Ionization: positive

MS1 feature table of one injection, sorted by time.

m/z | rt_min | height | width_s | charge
831.561 | 16.96 | 1.1e2 | 6 | -
469.280 | 16.96 | 4.6e1 | 4 | -
588.457 | 16.96 | 1.2e2 | 8 | -
847.566 | 16.96 | 1.2e2 | 5 | -
834.567 | 16.96 | 1.1e2 | 5 | 1
826.546 | 16.96 | 9.5e1 | 6 | 1
926.580 | 16.96 | 5.3e1 | 6 | -
857.411 | 16.96 | 5.1e1 | 8 | 1
848.581 | 16.97 | 1.3e2 | 5 | 1
233.189 | 16.97 | 6.2e1 | 6 | -
309.233 | 16.97 | 5.9e1 | 6 | -
832.581 | 16.97 | 5.5e1 | 5 | -
337.272 | 16.99 | 7.0e1 | 5 | -
475.336 | 16.99 | 5.5e1 | 6 | -
595.440 | 16.99 | 4.6e1 | 6 | -
353.258 | 16.99 | 4.3e1 | 6 | -
836.561 | 16.99 | 4.2e1 | 8 | -
747.510 | 17.00 | 8.4e1 | 5 | 1
1084.837 | 17.00 | 8.3e1 | 4 | 1
461.323 | 17.01 | 1.1e2 | 9 | -
778.538 | 17.01 | 1.1e2 | 5 | -
609.305 | 17.01 | 6.4e1 | 4 | -
583.436 | 17.01 | 6.3e1 | 7 | -
501.352 | 17.01 | 1.4e2 | 7 | 1
778.548 | 17.01 | 9.3e1 | 8 | -
821.511 | 17.01 | 4.6e1 | 5 | -
541.385 | 17.02 | 1.4e2 | 5 | 1
501.356 | 17.02 | 1.3e2 | 5 | -
786.467 | 17.02 | 1.1e2 | 9 | -
605.374 | 17.02 | 5.6e1 | 4 | -
645.397 | 17.02 | 5.4e1 | 5 | -
703.421 | 17.02 | 4.6e1 | 4 | 1
811.538 | 17.02 | 4.6e1 | 6 | -
658.415 | 17.03 | 9.2e1 | 4 | 1
787.458 | 17.03 | 5.9e1 | 7 | -
663.381 | 17.03 | 4.7e1 | 4 | -
743.432 | 17.03 | 4.5e1 | 5 | 1
462.330 | 17.03 | 4.4e1 | 7 | -
703.413 | 17.03 | 4.0e1 | 5 | 1
698.438 | 17.04 | 1.3e2 | 3 | 1
952.594 | 17.04 | 1.2e2 | 5 | 1
658.419 | 17.04 | 1.0e2 | 5 | -
720.417 | 17.04 | 8.1e1 | 4 | 1
760.446 | 17.04 | 5.7e1 | 4 | 1
142.098 | 17.04 | 4.7e1 | 6 | -
536.163 | 17.06 | 3.9e1 | 4 | 1
639.274 | 17.06 | 3.8e1 | 12 | -
606.280 | 17.06 | 1.5e2 | 6 | -
610.188 | 17.07 | 6.0e1 | 5 | -
103.956 | 17.07 | 4.8e1 | 7 | -
519.293 | 17.10 | 1.4e2 | 8 | -
517.295 | 17.12 | 1.4e2 | 7 | -
1043.497 | 17.12 | 5.3e1 | 5 | -
928.576 | 17.12 | 9.7e1 | 7 | 1
149.022 | 17.12 | 4.2e1 | 14 | -
766.529 | 17.13 | 4.3e1 | 4 | -
595.470 | 17.14 | 1.2e2 | 12 | 1
569.417 | 17.14 | 8.7e1 | 10 | -
529.387 | 17.14 | 7.2e1 | 7 | 1
489.352 | 17.14 | 6.4e1 | 15 | -
980.634 | 17.14 | 5.8e1 | 15 | -
982.646 | 17.14 | 5.2e1 | 7 | 1
336.257 | 17.15 | 7.4e1 | 11 | -
1043.491 | 17.15 | 6.5e1 | 7 | 1
371.314 | 17.15 | 5.4e1 | 8 | -
933.540 | 17.15 | 4.4e1 | 5 | -
975.544 | 17.16 | 1.4e2 | 17 | 1
419.311 | 17.16 | 1.2e2 | 7 | 1
391.281 | 17.16 | 1.1e2 | 13 | 1
853.416 | 17.16 | 7.6e1 | 4 | -
267.265 | 17.16 | 6.9e1 | 4 | -
445.361 | 17.16 | 6.3e1 | 5 | -
142.096 | 17.16 | 6.2e1 | 22 | -
597.482 | 17.16 | 4.1e1 | 6 | -
182.187 | 17.16 | 4.0e1 | 8 | -
324.321 | 17.16 | 3.9e1 | 4 | -
111.117 | 17.17 | 9.5e1 | 4 | -
102.074 | 17.17 | 7.0e1 | 32 | -
621.267 | 17.17 | 5.8e1 | 15 | -
429.362 | 17.17 | 5.0e1 | 4 | -
109.101 | 17.17 | 4.2e1 | 4 | -
125.133 | 17.17 | 4.1e1 | 4 | -
616.479 | 17.17 | 4.8e1 | 5 | -
933.519 | 17.17 | 3.9e1 | 10 | -
981.616 | 17.18 | 4.2e1 | 6 | -
588.454 | 17.18 | 4.0e1 | 3 | -
144.980 | 17.23 | 4.9e1 | 7 | -
606.287 | 17.23 | 7.6e1 | 8 | -
337.269 | 17.24 | 5.3e1 | 5 | -
570.431 | 17.24 | 3.8e1 | 12 | -
771.585 | 17.25 | 4.7e1 | 7 | -
770.572 | 17.27 | 8.2e1 | 7 | -
188.958 | 17.27 | 5.0e1 | 8 | -
569.421 | 17.28 | 7.7e1 | 15 | -
190.956 | 17.28 | 5.1e1 | 8 | -
327.250 | 17.28 | 4.5e1 | 5 | -
849.497 | 17.28 | 4.1e1 | 5 | -
976.557 | 17.29 | 4.6e1 | 11 | -
606.278 | 17.32 | 7.2e1 | 4 | -
888.528 | 17.33 | 8.0e1 | 23 | -
928.565 | 17.34 | 1.2e2 | 20 | -
615.482 | 17.34 | 8.7e1 | 5 | -
489.359 | 17.34 | 5.3e1 | 9 | -
335.258 | 17.36 | 1.1e2 | 4 | -
234.962 | 17.36 | 4.2e1 | 14 | -
763.520 | 17.37 | 5.4e1 | 3 | -
765.542 | 17.37 | 5.4e1 | 9 | -
889.529 | 17.37 | 5.0e1 | 12 | 1
849.507 | 17.37 | 4.5e1 | 7 | -
929.569 | 17.38 | 6.6e1 | 14 | -
188.954 | 17.38 | 4.5e1 | 8 | -
108.906 | 17.39 | 1.0e2 | 47 | -
606.287 | 17.39 | 6.2e1 | 6 | -
933.538 | 17.39 | 3.8e1 | 4 | -
763.512 | 17.39 | 6.1e1 | 3 | -
960.579 | 17.39 | 5.0e1 | 7 | -
106.907 | 17.40 | 1.1e2 | 37 | -
848.499 | 17.40 | 8.3e1 | 22 | -
190.959 | 17.41 | 4.1e1 | 9 | -
309.239 | 17.44 | 9.8e1 | 4 | -
787.473 | 17.44 | 9.3e1 | 4 | -
855.420 | 17.44 | 9.0e1 | 3 | 1
740.489 | 17.44 | 7.8e1 | 3 | -
700.457 | 17.44 | 6.7e1 | 5 | -
772.498 | 17.44 | 6.1e1 | 5 | -
543.397 | 17.45 | 3.8e1 | 5 | -
698.452 | 17.45 | 6.3e1 | 5 | -
188.958 | 17.47 | 4.6e1 | 17 | -
687.453 | 17.48 | 4.2e1 | 5 | -
569.419 | 17.49 | 1.5e2 | 5 | -
771.468 | 17.49 | 4.9e1 | 5 | -
673.424 | 17.49 | 4.8e1 | 4 | -
731.454 | 17.49 | 4.7e1 | 6 | -
775.528 | 17.49 | 4.6e1 | 6 | -
713.465 | 17.49 | 3.9e1 | 5 | -
813.493 | 17.50 | 1.6e2 | 4 | 1
820.588 | 17.50 | 1.5e2 | 4 | 1
818.573 | 17.50 | 1.5e2 | 4 | 1
859.596 | 17.50 | 4.7e1 | 2 | 1
691.419 | 17.50 | 4.1e1 | 4 | -
529.387 | 17.50 | 1.3e2 | 6 | 1
489.352 | 17.50 | 1.1e2 | 7 | 1
748.453 | 17.50 | 6.6e1 | 4 | 1
633.401 | 17.50 | 5.9e1 | 7 | -
838.566 | 17.50 | 4.4e1 | 5 | -
806.574 | 17.50 | 3.9e1 | 5 | -
726.476 | 17.51 | 1.2e2 | 6 | 1
767.515 | 17.51 | 1.1e2 | 3 | -
686.447 | 17.51 | 9.5e1 | 6 | -
570.421 | 17.51 | 6.5e1 | 5 | 1
788.475 | 17.52 | 6.0e1 | 9 | -
585.445 | 17.53 | 4.0e1 | 11 | -
190.959 | 17.54 | 3.8e1 | 5 | -
928.572 | 17.56 | 7.8e1 | 7 | -
959.580 | 17.56 | 6.3e1 | 5 | -
102.072 | 17.56 | 5.0e1 | 5 | -
234.963 | 17.57 | 4.3e1 | 6 | -
182.188 | 17.58 | 1.0e2 | 4 | -
236.962 | 17.58 | 4.9e1 | 7 | -
342.262 | 17.59 | 7.8e1 | 10 | 1
929.572 | 17.59 | 5.0e1 | 5 | -
144.982 | 17.60 | 1.2e2 | 6 | -
103.956 | 17.60 | 1.1e2 | 4 | -
105.955 | 17.60 | 4.6e1 | 13 | -
956.630 | 17.61 | 6.4e1 | 5 | -
960.574 | 17.61 | 3.9e1 | 6 | -
606.282 | 17.63 | 7.7e1 | 12 | -
615.483 | 17.63 | 3.8e1 | 7 | 1
848.499 | 17.64 | 7.2e1 | 17 | 1
529.394 | 17.64 | 4.3e1 | 8 | -
102.090 | 17.65 | 8.4e1 | 10 | -
608.297 | 17.65 | 7.3e1 | 9 | -
928.559 | 17.67 | 8.9e1 | 14 | 1
975.540 | 17.67 | 4.1e1 | 12 | -
849.496 | 17.70 | 4.0e1 | 5 | -
429.368 | 17.72 | 1.2e2 | 6 | -
430.377 | 17.73 | 4.8e1 | 6 | -
489.355 | 17.74 | 3.9e1 | 3 | 1
188.956 | 17.75 | 4.0e1 | 6 | -
879.466 | 17.81 | 1.6e2 | 3 | -
595.468 | 17.81 | 1.3e2 | 3 | -
135.972 | 17.81 | 1.1e2 | 4 | -
882.480 | 17.81 | 1.1e2 | 3 | -
751.517 | 17.82 | 1.5e2 | 3 | -
549.706 | 17.82 | 1.2e2 | 2 | -
185.988 | 17.82 | 1.2e2 | 3 | -
485.729 | 17.82 | 9.0e1 | 3 | -
488.252 | 17.82 | 8.6e1 | 2 | -
102.507 | 17.82 | 8.5e1 | 4 | -
604.665 | 17.82 | 8.2e1 | 2 | -
653.632 | 17.82 | 7.7e1 | 3 | -
363.796 | 17.82 | 7.5e1 | 4 | -
113.017 | 17.82 | 6.5e1 | 5 | -
267.893 | 17.83 | 1.6e2 | 4 | -
313.902 | 17.83 | 1.3e2 | 4 | -
111.521 | 17.83 | 1.2e2 | 4 | -
273.891 | 17.83 | 1.2e2 | 3 | -
337.146 | 17.83 | 1.2e2 | 3 | -
289.885 | 17.83 | 1.1e2 | 4 | -
119.960 | 17.83 | 1.0e2 | 3 | -
